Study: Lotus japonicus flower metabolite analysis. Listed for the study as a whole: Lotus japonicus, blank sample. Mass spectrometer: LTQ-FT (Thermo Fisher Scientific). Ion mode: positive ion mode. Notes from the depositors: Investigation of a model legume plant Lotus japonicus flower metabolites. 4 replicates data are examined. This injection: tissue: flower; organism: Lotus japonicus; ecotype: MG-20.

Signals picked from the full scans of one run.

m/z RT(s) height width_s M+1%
1206.363 2005 2.9e5 8 60
595.168 2005 2.4e6 10 29
1189.335 2005 1.2e5 7 63
1211.319 2005 7.2e4 8 67
1175.320 2009 1.3e5 8 59
1192.346 2009 8.2e4 9 59
581.152 2011 5.5e5 10 26
641.173 2019 9.7e5 10 30
641.153 2019 1.3e5 5 -
1298.374 2019 1.1e5 8 63
663.156 2021 1.0e5 10 30
252.217 2036 1.1e5 178 -
481.098 2036 1.3e5 10 22
510.220 2044 2.1e5 7 22
617.151 2046 8.6e4 21 -
224.185 2048 8.6e4 2 -
1189.335 2051 2.7e5 13 59
1207.366 2051 1.3e5 14 -
595.167 2053 3.3e6 13 29
1206.363 2055 2.1e5 15 -
252.217 2055 8.2e4 30 -
1211.318 2056 1.1e5 16 -
350.145 2057 2.8e5 11 15
367.172 2059 1.4e5 10 15
813.249 2062 1.2e5 8 39
617.127 2063 6.8e4 3 -
435.093 2063 7.6e4 8 -
314.124 2065 1.0e5 10 15
297.097 2065 9.3e4 10 14
610.186 2068 7.2e4 2 -
610.218 2070 8.4e4 2 -
633.147 2071 1.2e5 7 -
611.163 2072 1.4e6 20 29
1238.355 2072 1.4e5 6 61
625.180 2075 8.2e4 9 32
595.168 2078 1.5e6 12 31
1189.335 2078 3.9e5 10 63
224.184 2080 1.2e5 2 -
1205.331 2083 1.0e5 14 58
1238.354 2084 9.3e4 7 64
252.217 2085 7.4e4 28 -
374.145 2090 2.3e5 10 17
786.306 2096 9.1e4 9 35
741.227 2099 9.1e4 8 39
321.109 2100 1.9e5 2 5
252.087 2102 1.5e5 2 -
252.087 2105 1.4e5 2 -
295.129 2108 7.4e4 2 -
565.157 2110 1.1e6 10 29
1146.338 2110 1.0e5 8 52
599.199 2114 5.7e5 10 28
540.245 2118 9.1e4 8 28
240.180 2119 8.3e4 5 -
300.203 2120 7.2e4 3 -
492.245 2124 2.2e5 9 24
314.124 2125 8.2e4 11 18
538.230 2128 4.8e5 9 28
503.192 2129 1.3e5 9 -
284.207 2132 1.0e5 90 7
344.134 2135 1.3e5 18 17
741.227 2136 4.3e5 9 37
327.108 2141 2.2e5 11 16
565.157 2143 6.8e4 9 31
252.217 2150 9.3e4 79 -
681.169 2154 2.3e5 10 32
426.234 2154 1.7e5 9 18
1011.209 2172 2.2e5 30 -
1012.212 2175 1.1e5 30 35
540.173 2175 9.0e4 14 24
495.114 2176 3.2e6 30 25
495.102 2176 4.1e5 10 27
989.226 2177 1.2e6 12 47
827.266 2182 1.2e5 11 48
857.277 2183 1.0e5 7 49
517.097 2186 1.4e5 34 -
497.121 2192 1.3e5 29 -
444.224 2195 1.5e5 11 -
252.217 2198 6.9e4 33 -
848.287 2199 9.9e4 8 38
356.180 2201 8.0e4 2 -
695.277 2202 6.9e4 7 26
354.176 2203 8.3e5 10 16
690.321 2203 2.6e5 8 33
359.132 2203 9.6e4 10 -
284.207 2207 1.0e5 22 -
327.108 2218 9.5e4 8 15
252.217 2221 7.1e4 5 -
1043.274 2223 3.8e5 18 55
1157.346 2223 2.3e5 8 55
579.173 2224 2.0e6 16 29
510.163 2231 7.1e4 29 -
929.205 2236 2.4e5 27 -
930.208 2239 1.1e5 27 -
756.276 2239 8.5e4 7 36
467.110 2243 1.1e5 30 -
466.097 2243 1.0e5 21 12
465.103 2246 3.2e6 31 24
224.187 2249 1.2e5 2 -
256.176 2253 6.9e4 3 -
951.187 2253 1.3e5 14 47
